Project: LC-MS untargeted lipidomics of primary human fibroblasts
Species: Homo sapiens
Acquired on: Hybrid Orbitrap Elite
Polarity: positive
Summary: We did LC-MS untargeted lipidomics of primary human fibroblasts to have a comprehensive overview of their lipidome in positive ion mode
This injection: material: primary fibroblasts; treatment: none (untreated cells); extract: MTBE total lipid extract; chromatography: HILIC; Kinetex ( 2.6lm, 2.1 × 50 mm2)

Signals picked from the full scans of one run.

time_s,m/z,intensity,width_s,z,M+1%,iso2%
7,231.067,2.5e4,5,-,-,-
7,283.098,1.7e4,12,-,-,-
14,463.317,1.3e4,9,-,-,-
23,345.134,2.4e4,3,-,-,-
23,231.067,2.0e4,4,-,-,-
23,201.142,2.0e4,13,-,-,-
32,337.147,2.0e4,5,-,-,-
32,463.317,1.2e4,10,-,-,-
38,366.264,1.7e4,12,-,-,-
41,898.787,1.6e4,5,-,-,-
41,217.107,1.3e4,10,-,-,-
42,852.802,4.5e5,3,1,49,15
42,880.833,2.5e5,3,1,62,15
42,824.771,2.3e5,3,1,55,14
42,908.865,7.0e4,3,1,57,-
42,1128.316,5.5e4,4,1,89,66
42,876.802,4.5e4,3,1,62,-
42,902.818,4.2e4,3,-,-,-
42,1202.336,3.9e4,3,1,98,86
42,810.625,3.8e4,3,1,67,-
42,874.787,3.7e4,3,-,-,-
42,824.640,3.4e4,3,1,54,-
42,1276.354,3.3e4,3,1,110,-
42,848.771,3.2e4,4,1,52,-
42,922.787,3.1e4,2,-,-,-
42,796.739,3.0e4,2,-,-,-
42,850.787,3.0e4,3,-,-,-
42,924.802,3.0e4,3,1,78,-
42,1351.374,2.8e4,3,1,82,-
42,947.287,2.5e4,3,-,-,-
42,1425.394,2.3e4,4,-,-,-
42,838.656,2.2e4,3,-,-,-
42,900.802,1.9e4,2,-,-,-
42,822.755,1.8e4,3,-,-,-
42,1130.296,1.7e4,3,-,-,-
42,896.771,1.7e4,4,-,-,-
42,1146.329,1.7e4,6,-,-,-
42,1500.412,1.6e4,3,-,-,-
42,740.547,8.4e5,4,1,44,8
42,768.578,6.2e5,3,1,51,9
